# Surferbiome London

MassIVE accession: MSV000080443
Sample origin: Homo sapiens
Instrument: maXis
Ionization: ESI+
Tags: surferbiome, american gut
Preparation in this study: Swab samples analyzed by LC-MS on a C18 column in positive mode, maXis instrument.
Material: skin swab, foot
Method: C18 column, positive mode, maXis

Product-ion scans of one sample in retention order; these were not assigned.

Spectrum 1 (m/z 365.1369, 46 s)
105.0326:8 / 110.0727:9 / 134.9795:7 / 159.9132:9 / 174.8985:7 / 202.8972:7 / 233.0802:8 / 257.0907:7 / 268.9081:11 / 276.8909:8 / 282.0617:7 / 316.0599:7 / 319.0106:8 / 324.9746:7 / 339.1590:7 / 341.1387:7 / 358.7147:8 / 365.1379:100

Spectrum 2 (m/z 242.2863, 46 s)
113.9648:66 / 125.0179:30 / 148.9736:38 / 152.0414:29 / 152.0733:32 / 156.9956:31 / 163.1191:34 / 170.9648:32 / 174.9883:29 / 178.0599:32 / 180.1349:30 / 184.9990:29 / 201.9950:30 / 202.9737:31 / 217.9893:35 / 221.0362:30 / 226.0232:32 / 242.2864:100

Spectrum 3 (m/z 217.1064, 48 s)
105.0332:17 / 113.0583:12 / 121.0688:12 / 143.0766:14 / 155.1083:12 / 158.0884:14 / 169.0959:12 / 171.0607:16 / 180.1402:12 / 181.0879:13 / 183.0546:13 / 183.1407:13 / 193.0022:15 / 195.0491:13 / 197.0121:21 / 204.0540:13 / 207.0636:13 / 217.1060:100

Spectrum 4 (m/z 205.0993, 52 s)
103.0699:4 / 115.0839:4 / 128.0545:4 / 132.0808:11 / 141.0992:8 / 144.0826:6 / 145.8410:4 / 146.0616:36 / 147.0616:6 / 149.1023:4 / 159.0930:8 / 160.0742:4 / 169.0885:9 / 170.0600:10 / 186.9591:3 / 188.0731:100 / 189.0742:12 / 205.1003:25

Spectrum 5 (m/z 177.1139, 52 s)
95.0837:4 / 96.8753:4 / 97.0668:33 / 98.0705:7 / 100.9298:4 / 105.0327:4 / 116.0776:5 / 117.0907:4 / 123.0829:8 / 137.0265:5 / 141.0938:100 / 150.0115:4 / 154.0605:5 / 156.0606:5 / 158.0169:5 / 159.0097:5 / 159.1045:25 / 160.1162:4

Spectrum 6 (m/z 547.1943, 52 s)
127.1563:4 / 149.0659:6 / 188.0731:6 / 189.0988:4 / 205.0963:7 / 220.9300:5 / 233.0825:18 / 234.0851:6 / 327.1464:4 / 334.1042:5 / 336.9242:4 / 337.0100:4 / 337.1073:100 / 338.1101:35 / 339.1112:6 / 343.1502:4 / 381.0972:4 / 399.0775:4

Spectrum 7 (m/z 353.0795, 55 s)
135.1020:48 / 153.1268:44 / 157.0854:52 / 157.1053:59 / 167.0909:52 / 171.0663:60 / 183.0978:54 / 203.1382:45 / 205.0948:100 / 221.1102:50 / 223.0595:47 / 237.0642:50 / 239.1273:58 / 244.0926:52 / 270.2300:48 / 289.0994:49 / 308.2528:48 / 353.0800:100

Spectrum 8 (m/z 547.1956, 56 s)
146.0571:3 / 183.1032:7 / 188.0733:8 / 205.1016:5 / 230.0697:4 / 231.1927:4 / 233.0826:10 / 257.1226:3 / 280.7879:3 / 288.8019:3 / 327.1103:3 / 337.1058:100 / 338.1108:19 / 338.1786:3 / 339.1124:5 / 340.1709:5 / 343.1574:4 / 361.1057:3

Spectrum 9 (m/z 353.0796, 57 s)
84.0476:31 / 106.0536:34 / 117.1056:34 / 132.1011:31 / 135.1203:35 / 149.0099:30 / 153.1298:30 / 177.1115:33 / 183.1030:70 / 191.0581:32 / 206.0723:42 / 224.0847:32 / 307.1468:33 / 309.1117:33 / 336.9476:31 / 351.2041:33 / 351.2329:31 / 353.0816:100

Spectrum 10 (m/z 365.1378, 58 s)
117.0906:10 / 132.8814:13 / 157.0879:18 / 167.0707:10 / 171.0609:10 / 173.0635:13 / 180.0948:11 / 181.0671:10 / 182.0609:10 / 183.1035:13 / 187.0975:12 / 188.0736:27 / 196.0916:10 / 205.0967:23 / 206.0466:12 / 206.1020:15 / 233.0767:43 / 365.1364:100

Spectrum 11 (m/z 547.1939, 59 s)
152.0537:5 / 169.0029:5 / 169.0649:4 / 181.0886:4 / 188.0712:11 / 205.0958:7 / 233.0813:21 / 234.1368:5 / 270.0926:4 / 271.1718:4 / 280.0754:4 / 335.0566:5 / 337.1069:100 / 337.1694:5 / 338.1125:31 / 339.1489:4 / 376.2037:4 / 463.1221:4

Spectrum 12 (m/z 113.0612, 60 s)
85.0676:11 / 95.0506:28 / 113.0614:100

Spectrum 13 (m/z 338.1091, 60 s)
171.0895:25 / 180.0895:26 / 181.0830:36 / 183.1002:39 / 188.0728:73 / 205.0463:26 / 205.1006:29 / 206.0979:24 / 209.0852:21 / 217.9204:20 / 220.1239:21 / 245.0966:22 / 264.8391:20 / 267.0402:24 / 271.1063:21 / 278.9786:23 / 336.1927:20 / 338.1116:100

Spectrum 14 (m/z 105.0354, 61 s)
101.7581:13 / 105.0360:100

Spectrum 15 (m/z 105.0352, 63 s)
88.0264:15 / 99.0256:13 / 105.0353:100

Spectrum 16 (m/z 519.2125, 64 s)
105.0359:9 / 146.0616:16 / 149.0590:15 / 163.0784:7 / 176.1023:8 / 188.0727:100 / 189.0733:8 / 205.1005:82 / 205.1487:8 / 206.1021:17 / 213.0473:9 / 245.0786:9 / 256.1702:8 / 332.1120:8 / 337.1074:12 / 342.1342:9 / 342.1672:9 / 517.2162:7

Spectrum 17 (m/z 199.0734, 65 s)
93.0707:65 / 94.0725:60 / 100.0846:68 / 107.0550:67 / 119.0908:65 / 123.0442:58 / 124.0417:64 / 125.0578:74 / 126.9545:58 / 139.0114:58 / 139.0747:70 / 155.0223:78 / 165.0440:67 / 171.0815:82 / 179.0904:79 / 180.1042:64 / 181.0867:100 / 183.1272:59

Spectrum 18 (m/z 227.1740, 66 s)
99.0472:9 / 105.0344:47 / 109.1019:14 / 114.0929:79 / 121.1058:9 / 125.1177:10 / 149.0617:100 / 150.0655:18 / 150.1451:11 / 167.0737:21 / 183.1145:12 / 187.0348:10 / 187.8867:10 / 191.1422:12 / 207.0721:10 / 209.1519:13 / 211.0982:55 / 217.0788:11

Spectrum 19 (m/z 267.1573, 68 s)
105.0326:35 / 114.0921:41 / 131.0773:47 / 132.1040:35 / 136.0763:53 / 137.0287:48 / 173.0870:55 / 179.0852:43 / 180.0948:41 / 183.1138:38 / 186.0196:36 / 194.1174:38 / 197.1201:35 / 209.1168:57 / 223.1305:39 / 249.1475:42 / 250.0540:48 / 267.1546:100

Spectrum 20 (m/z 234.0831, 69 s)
104.9633:43 / 114.0922:47 / 144.9612:58 / 150.0625:39 / 153.0874:48 / 163.0810:53 / 167.0651:43 / 168.0919:51 / 169.9086:39 / 182.0904:69 / 192.9836:41 / 199.1001:100 / 199.1375:45 / 199.1628:74 / 205.0634:52 / 205.1374:51 / 209.0105:48 / 234.0834:100

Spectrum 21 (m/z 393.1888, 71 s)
102.0570:9 / 175.0696:9 / 181.0830:11 / 183.0948:16 / 199.0623:11 / 205.1059:7 / 206.0321:8 / 218.1227:7 / 233.0808:100 / 233.1133:9 / 234.0887:26 / 235.0829:8 / 236.0872:9 / 237.0753:10 / 261.1059:10 / 271.1125:8 / 287.1013:8 / 377.3322:14

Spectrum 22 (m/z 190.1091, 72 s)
108.0921:19 / 113.0647:16 / 121.8355:17 / 123.1313:17 / 135.0834:21 / 137.0660:35 / 138.0686:20 / 139.0443:21 / 143.1100:19 / 143.1290:18 / 145.0881:18 / 147.0665:21 / 155.0734:36 / 155.1034:18 / 171.0610:19 / 171.0996:22 / 173.0846:100 / 188.0695:21

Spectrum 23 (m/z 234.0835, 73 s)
100.0788:20 / 101.0976:27 / 114.0944:26 / 117.0541:23 / 119.1083:19 / 153.0973:22 / 169.0831:23 / 173.0479:21 / 190.1362:20 / 199.0952:20 / 201.0751:24 / 205.0806:21 / 207.0381:36 / 215.0893:28 / 217.0822:27 / 223.0595:21 / 225.0441:21 / 234.0861:100

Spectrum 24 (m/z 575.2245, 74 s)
116.0303:11 / 149.0632:10 / 153.8901:11 / 167.0727:11 / 227.2079:13 / 253.0300:10 / 261.1121:39 / 265.1430:12 / 287.1048:10 / 315.1167:11 / 329.6963:13 / 337.1058:100 / 339.0854:10 / 365.1375:71 / 366.1410:28 / 395.1300:11 / 418.2152:11 / 490.0990:10

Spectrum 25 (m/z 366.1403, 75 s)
132.1056:28 / 149.0608:28 / 157.0801:27 / 181.0912:32 / 182.0849:31 / 187.0620:32 / 188.0711:49 / 195.0695:34 / 209.0812:36 / 219.0368:29 / 232.1031:29 / 233.0805:60 / 251.1300:28 / 300.1190:40 / 311.0963:30 / 344.1999:36 / 347.1825:28 / 366.1434:100

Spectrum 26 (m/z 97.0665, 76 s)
97.0431:37 / 97.0667:100 / 97.2101:15

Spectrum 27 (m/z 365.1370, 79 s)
97.1043:7 / 114.1028:7 / 123.0608:8 / 143.1052:10 / 185.0801:7 / 188.0777:7 / 197.9611:7 / 200.0475:7 / 207.0666:7 / 207.0979:8 / 251.0944:8 / 277.1158:7 / 298.1287:7 / 310.2977:7 / 333.0511:8 / 363.0612:7 / 363.1672:7 / 365.1376:100

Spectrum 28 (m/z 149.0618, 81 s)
74.9258:2 / 92.0646:2 / 100.8737:2 / 105.0352:18 / 106.0393:1 / 106.1355:1 / 107.0879:2 / 117.0389:2 / 121.0162:1 / 132.0029:1 / 133.0876:2 / 137.0310:2 / 137.1683:2 / 139.0348:2 / 139.0512:2 / 140.0516:2 / 140.9941:1 / 149.0616:100

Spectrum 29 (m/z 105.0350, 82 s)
80.9529:16 / 88.0095:14 / 105.0355:100

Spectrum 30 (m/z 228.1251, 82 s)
95.0874:9 / 105.0341:37 / 114.0919:18 / 123.1246:6 / 127.1180:6 / 133.1051:6 / 147.9465:7 / 149.0621:100 / 150.0614:15 / 151.0747:6 / 160.1520:6 / 163.1139:9 / 165.0950:6 / 167.0701:7 / 173.1366:6 / 209.1561:14 / 211.0989:29 / 212.1034:9

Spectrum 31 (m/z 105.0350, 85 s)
90.0201:28 / 105.0346:100

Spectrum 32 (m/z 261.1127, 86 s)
101.0596:6 / 105.0347:6 / 133.0718:6 / 149.8119:6 / 156.9933:6 / 161.1021:6 / 167.1120:7 / 169.0909:7 / 189.1234:7 / 201.1118:6 / 209.1591:7 / 225.1710:6 / 239.0782:6 / 242.1586:6 / 243.0937:6 / 243.1557:6 / 243.1792:7 / 261.1139:100

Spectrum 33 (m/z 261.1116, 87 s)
105.0347:8 / 109.0698:9 / 125.0968:7 / 127.1092:8 / 151.0785:10 / 167.0932:7 / 179.0720:7 / 180.0763:7 / 181.0486:8 / 182.1254:7 / 194.0733:8 / 199.1012:9 / 206.1198:7 / 207.1361:9 / 225.1475:7 / 232.0610:7 / 233.9089:7 / 261.1126:100

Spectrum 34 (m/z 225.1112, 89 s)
95.0545:22 / 99.0453:32 / 106.0352:22 / 114.0921:25 / 121.0994:22 / 127.1113:28 / 151.0478:29 / 167.0779:26 / 167.1499:21 / 174.0455:23 / 191.1021:24 / 197.0475:27 / 200.9763:26 / 207.1013:26 / 207.1398:41 / 209.0867:22 / 209.1570:42 / 225.1147:100

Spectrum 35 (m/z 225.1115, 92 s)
85.1006:28 / 123.0850:55 / 127.1119:33 / 137.0965:28 / 141.0981:33 / 141.9660:30 / 156.0903:29 / 159.0823:28 / 161.9761:30 / 168.1100:35 / 183.0305:31 / 184.0728:30 / 190.1581:28 / 196.0667:36 / 206.0724:33 / 207.1009:31 / 215.9968:30 / 225.1113:100

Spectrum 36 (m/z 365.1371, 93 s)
167.0734:8 / 183.1060:7 / 195.0714:11 / 209.1484:7 / 213.0474:7 / 222.0451:8 / 229.0787:7 / 233.0744:7 / 235.0928:7 / 237.0812:8 / 244.0862:8 / 268.1035:9 / 285.0676:7 / 318.1696:8 / 347.3161:8 / 349.0966:6 / 357.7138:9 / 365.1376:100

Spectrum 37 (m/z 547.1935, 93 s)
99.9455:3 / 233.0814:15 / 235.0806:3 / 236.0356:3 / 236.0630:4 / 242.0130:3 / 249.1088:4 / 257.3233:3 / 262.0096:3 / 293.1250:3 / 303.0847:4 / 315.1558:3 / 337.1053:100 / 338.1099:30 / 339.1112:7 / 365.0106:3 / 371.1507:3 / 413.0929:3

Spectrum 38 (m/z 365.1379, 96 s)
118.0002:9 / 151.0798:8 / 157.0821:7 / 205.0380:8 / 209.1544:8 / 233.0786:7 / 234.0884:7 / 265.0839:10 / 267.0568:8 / 281.0915:8 / 287.1458:7 / 290.0974:9 / 290.9276:9 / 297.1208:9 / 323.0605:8 / 325.8104:8 / 363.2207:7 / 365.1378:100

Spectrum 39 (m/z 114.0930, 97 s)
92.0819:2 / 96.0852:2 / 97.0643:5 / 114.0933:100

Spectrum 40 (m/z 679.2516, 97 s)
123.0542:6 / 241.0739:5 / 249.0493:6 / 269.0842:6 / 269.1364:6 / 272.0532:6 / 281.0478:6 / 337.1038:65 / 338.1082:25 / 365.1361:100 / 366.1387:33 / 366.1782:8 / 371.0858:5 / 378.0221:6 / 422.0743:6 / 431.0944:6 / 462.1133:6 / 520.1413:6

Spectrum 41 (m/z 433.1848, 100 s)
98.9800:10 / 100.9875:9 / 149.0593:10 / 155.0736:10 / 177.0611:10 / 209.9252:9 / 223.0930:43 / 225.1114:37 / 226.0558:10 / 226.1189:10 / 227.0928:12 / 233.0796:100 / 233.1217:9 / 234.0831:23 / 261.1478:9 / 296.1069:10 / 303.1364:11 / 318.1800:9

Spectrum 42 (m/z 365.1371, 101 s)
105.0316:8 / 159.1023:7 / 162.0469:6 / 167.0741:6 / 179.0879:6 / 183.0493:8 / 183.1004:7 / 209.0737:7 / 209.1600:7 / 223.0950:7 / 243.0904:7 / 250.0730:6 / 273.0442:6 / 298.1150:6 / 321.1907:7 / 336.2439:7 / 359.2457:6 / 365.1378:100

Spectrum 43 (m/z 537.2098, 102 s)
167.1140:5 / 216.1020:4 / 225.1104:20 / 233.0704:4 / 237.1088:5 / 239.0503:4 / 261.1223:5 / 263.0746:5 / 291.0896:5 / 295.1536:5 / 325.2649:5 / 327.1354:4 / 337.1067:100 / 337.1959:4 / 338.1089:18 / 339.1099:8 / 340.0565:5 / 534.2304:4

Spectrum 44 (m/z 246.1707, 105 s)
85.1005:35 / 89.0231:31 / 90.0577:29 / 99.0887:31 / 109.0717:37 / 111.0508:34 / 132.1010:53 / 135.0578:33 / 142.9172:34 / 145.0831:31 / 149.0971:32 / 202.1360:29 / 209.0849:59 / 210.1296:29 / 213.1081:33 / 227.1000:32 / 229.1436:37 / 246.1716:100

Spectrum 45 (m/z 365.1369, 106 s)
142.1224:10 / 152.1517:10 / 153.1415:11 / 162.1000:11 / 167.0745:14 / 168.0764:9 / 171.0350:10 / 173.1577:9 / 210.0884:11 / 210.1270:14 / 231.1624:9 / 251.0294:11 / 277.0893:12 / 307.2030:9 / 325.0999:11 / 333.1853:10 / 347.1828:9 / 365.1377:100

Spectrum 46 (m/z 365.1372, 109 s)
133.0879:8 / 167.0728:24 / 188.1351:9 / 207.7883:9 / 210.1359:11 / 222.1016:11 / 223.0952:15 / 223.1160:11 / 234.1340:9 / 248.1311:8 / 249.0652:8 / 257.0686:11 / 301.1011:8 / 317.7517:8 / 322.0787:8 / 323.3428:9 / 345.1195:9 / 365.1372:100

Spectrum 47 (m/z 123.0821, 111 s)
79.0542:42 / 82.0262:42 / 88.0264:92 / 91.0269:81 / 95.0566:7 / 96.0943:32 / 102.0432:38 / 105.0327:38 / 105.0734:27 / 111.0397:56 / 115.9749:39 / 123.0812:100

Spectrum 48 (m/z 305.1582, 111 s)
105.0428:11 / 115.0774:12 / 118.0887:10 / 137.0615:58 / 138.0629:11 / 139.1170:10 / 149.0682:12 / 214.0293:11 / 218.0614:12 / 222.8545:11 / 237.8164:10 / 243.0191:10 / 252.1709:10 / 253.8531:12 / 256.8612:10 / 287.2096:13 / 289.2728:10 / 305.1598:100

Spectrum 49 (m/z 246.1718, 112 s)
85.0291:19 / 97.0319:11 / 104.0712:14 / 114.0646:12 / 145.0905:12 / 147.0124:13 / 183.1085:13 / 187.0967:18 / 193.1577:18 / 208.1034:14 / 210.1213:12 / 211.0963:12 / 227.1063:12 / 229.0791:13 / 229.1109:31 / 229.1389:18 / 235.0898:13 / 246.1709:100

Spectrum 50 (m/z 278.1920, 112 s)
91.0699:20 / 105.0359:40 / 129.0574:22 / 160.0364:24 / 163.1115:29 / 167.1037:23 / 171.1052:20 / 178.0780:21 / 193.0886:20 / 215.0863:21 / 233.1355:29 / 234.1326:28 / 239.0579:22 / 245.1371:22 / 260.1132:23 / 263.1693:21 / 265.0967:28 / 278.1942:100

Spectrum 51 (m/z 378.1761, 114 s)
110.0769:21 / 149.0620:38 / 181.0507:30 / 181.0877:77 / 181.1207:18 / 182.0931:17 / 184.1132:19 / 188.1303:17 / 193.0499:18 / 199.0527:18 / 199.0977:100 / 200.1059:19 / 203.0842:20 / 217.1113:18 / 233.0795:33 / 270.1188:17 / 343.1132:21 / 343.1537:17

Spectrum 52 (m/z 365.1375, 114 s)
101.0976:30 / 120.0833:31 / 127.0353:32 / 133.0924:28 / 151.0407:32 / 167.0702:48 / 170.0590:28 / 181.0498:69 / 183.0562:35 / 184.0755:28 / 186.0252:32 / 190.0912:28 / 233.0796:34 / 280.0756:28 / 280.1621:27 / 345.0640:28 / 356.1468:34 / 365.1384:100

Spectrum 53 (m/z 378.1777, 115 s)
93.0746:28 / 97.0985:29 / 151.0969:33 / 166.0630:31 / 181.0497:86 / 181.0891:52 / 190.1033:27 / 199.0990:100 / 200.1052:33 / 201.1146:39 / 215.0747:36 / 219.1136:33 / 222.9467:30 / 279.0541:30 / 325.1611:31 / 327.1679:28 / 343.1015:48 / 363.1940:28

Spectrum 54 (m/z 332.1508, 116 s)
105.0344:15 / 105.0631:1 / 129.8398:1 / 132.1049:4 / 137.0614:5 / 149.0616:100 / 150.0649:15 / 151.0659:2 / 161.0903:1 / 167.0722:8 / 172.1024:2 / 181.0281:2 / 211.0847:1 / 254.1063:1 / 267.1733:2 / 277.0727:2 / 285.0675:1 / 315.1213:5

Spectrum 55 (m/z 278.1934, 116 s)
91.0623:21 / 105.0672:21 / 117.0706:25 / 132.1037:20 / 145.0449:20 / 159.1178:26 / 167.1118:22 / 176.9845:22 / 178.0798:22 / 202.0711:20 / 205.0928:21 / 207.1416:23 / 238.0677:20 / 240.1394:21 / 241.0829:24 / 259.1152:38 / 259.1408:22 / 278.1926:100

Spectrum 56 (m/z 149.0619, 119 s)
98.0843:2 / 105.0345:23 / 105.1182:1 / 106.0383:6 / 108.0199:2 / 108.9993:3 / 109.1000:3 / 111.9557:1 / 118.9847:2 / 127.0330:4 / 131.1116:2 / 132.0076:3 / 132.1470:2 / 133.1612:2 / 134.0412:3 / 136.0579:3 / 146.9739:2 / 149.0618:100

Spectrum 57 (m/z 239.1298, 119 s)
89.0252:10 / 95.0895:10 / 99.0445:10 / 105.0357:41 / 106.0353:10 / 111.1181:9 / 113.0606:9 / 146.8149:11 / 153.0506:9 / 163.0776:100 / 164.0815:10 / 164.1185:9 / 165.0994:11 / 219.0872:9 / 220.0922:10 / 223.1330:9 / 230.0818:10 / 239.1288:21

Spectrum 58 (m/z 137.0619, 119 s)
94.0418:12 / 109.0719:4 / 110.0603:18 / 120.0518:9 / 122.0354:14 / 123.0432:16 / 123.9091:16 / 137.0616:100

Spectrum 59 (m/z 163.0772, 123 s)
85.0676:13 / 105.0342:94 / 106.0332:16 / 106.9482:15 / 113.9606:11 / 115.0518:16 / 116.0797:18 / 127.0442:14 / 127.0845:13 / 129.0936:17 / 130.0326:16 / 137.1568:15 / 142.0916:15 / 142.9982:12 / 145.1025:8 / 147.0654:13 / 147.1024:45 / 163.0771:100

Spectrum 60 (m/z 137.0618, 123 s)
91.0566:8 / 93.0727:12 / 95.0875:6 / 116.0048:6 / 119.0671:6 / 122.0367:6 / 137.0605:100

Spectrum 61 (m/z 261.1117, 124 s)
99.0458:11 / 101.0636:12 / 114.0944:10 / 116.0733:15 / 121.0711:10 / 125.0958:10 / 139.0889:9 / 146.0464:13 / 147.0896:10 / 149.0993:11 / 155.1085:9 / 160.9608:9 / 221.1044:9 / 227.1261:21 / 227.1677:17 / 242.1864:9 / 245.1155:10 / 261.1119:100

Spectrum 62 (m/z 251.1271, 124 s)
78.0745:12 / 97.0319:13 / 117.8599:12 / 118.0974:13 / 143.1077:12 / 157.0929:12 / 175.0752:13 / 176.0181:13 / 191.0226:13 / 191.1490:14 / 196.1030:13 / 197.1120:13 / 205.0379:12 / 231.0508:14 / 234.1552:16 / 235.0798:15 / 240.0535:14 / 251.1272:100

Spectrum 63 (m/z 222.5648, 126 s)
98.9762:49 / 109.0678:53 / 137.1164:57 / 155.0566:58 / 159.0849:55 / 167.0808:51 / 175.0411:54 / 177.0564:48 / 177.0906:53 / 182.8855:48 / 185.0803:62 / 185.1587:59 / 187.1331:49 / 193.0170:54 / 204.0629:57 / 206.1159:48 / 211.0553:100 / 220.0623:62

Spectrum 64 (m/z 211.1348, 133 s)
95.0502:5 / 99.0466:15 / 105.0349:41 / 109.0640:6 / 109.1065:3 / 135.0799:3 / 136.0872:4 / 149.0618:100 / 150.0650:9 / 151.1151:11 / 153.0919:9 / 163.0754:3 / 167.0714:7 / 169.1257:6 / 193.1241:7 / 195.1038:3 / 199.0788:3 / 211.1359:17

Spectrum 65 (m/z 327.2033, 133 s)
107.0475:54 / 109.1019:22 / 123.1248:25 / 125.0975:30 / 133.0870:88 / 137.1359:21 / 139.0852:22 / 161.0986:21 / 169.0961:20 / 177.1163:50 / 181.0834:30 / 183.1037:30 / 184.1511:25 / 233.1070:23 / 291.0665:23 / 311.1607:21 / 325.1566:26 / 327.2038:100

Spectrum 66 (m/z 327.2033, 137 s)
89.0140:36 / 90.0673:34 / 99.0514:49 / 133.0912:59 / 135.1252:36 / 153.0605:38 / 169.0884:37 / 178.0548:34 / 183.0280:34 / 221.1429:35 / 221.1725:38 / 227.0407:40 / 246.1094:39 / 249.0966:39 / 254.0941:35 / 296.1178:35 / 325.1591:50 / 327.2053:100

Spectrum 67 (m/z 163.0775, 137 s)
105.0355:84 / 106.0354:12 / 107.0470:8 / 113.9692:18 / 123.0499:16 / 127.1183:15 / 129.0350:20 / 130.1415:17 / 131.0502:18 / 139.0585:18 / 141.0204:12 / 142.0657:19 / 143.0578:15 / 148.0508:12 / 163.0769:100

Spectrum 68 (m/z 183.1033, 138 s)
95.0895:18 / 97.0625:31 / 99.0831:20 / 105.0739:21 / 107.0840:17 / 119.0849:22 / 123.0425:33 / 123.0842:34 / 125.0584:28 / 125.0970:21 / 136.0348:20 / 141.9591:30 / 143.0245:19 / 153.0925:18 / 155.0759:25 / 165.0990:30 / 167.0713:20 / 183.1020:100

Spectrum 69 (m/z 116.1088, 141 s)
88.0749:4 / 99.0453:3 / 113.9627:3 / 116.1085:100

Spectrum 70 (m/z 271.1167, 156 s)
97.0671:18 / 99.0467:20 / 109.1030:15 / 137.0986:13 / 149.0625:34 / 153.0726:12 / 175.1128:14 / 191.1086:13 / 193.1227:22 / 211.1029:14 / 219.1043:15 / 219.1459:14 / 235.1358:20 / 237.1157:35 / 237.1495:13 / 253.1441:13 / 255.1204:22 / 271.1172:100

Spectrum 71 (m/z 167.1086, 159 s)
93.0737:18 / 97.0809:18 / 99.0138:21 / 105.0304:18 / 107.0513:18 / 107.0875:35 / 109.0673:47 / 120.0823:20 / 123.1183:20 / 131.1094:18 / 133.0673:20 / 144.0023:19 / 149.0983:45 / 151.1138:29 / 152.0882:18 / 158.0237:17 / 163.0261:18 / 167.1089:100

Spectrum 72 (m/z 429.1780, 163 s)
115.1013:11 / 141.0732:12 / 145.0676:17 / 149.0629:18 / 171.1055:13 / 175.0872:16 / 179.0560:13 / 201.0923:17 / 202.0970:16 / 219.1034:16 / 221.1160:19 / 233.0833:17 / 233.1193:33 / 249.1113:12 / 251.1316:100 / 252.1328:25 / 346.1482:25 / 427.2573:13

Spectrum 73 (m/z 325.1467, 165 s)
107.0490:46 / 118.0715:38 / 119.0889:46 / 131.9689:36 / 151.0774:54 / 158.9972:34 / 183.0845:34 / 190.1003:34 / 209.1200:57 / 273.1891:48 / 289.1793:45 / 305.1052:52 / 307.1360:86 / 308.1394:48 / 309.1238:40 / 323.1438:50 / 323.1753:48 / 325.1498:100

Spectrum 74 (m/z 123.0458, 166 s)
78.0639:2 / 78.0903:1 / 79.0563:18 / 82.0225:5 / 88.0245:3 / 92.0304:4 / 95.0894:2 / 96.9770:5 / 102.0371:6 / 105.0324:4 / 105.0709:2 / 111.9178:3 / 123.0458:100
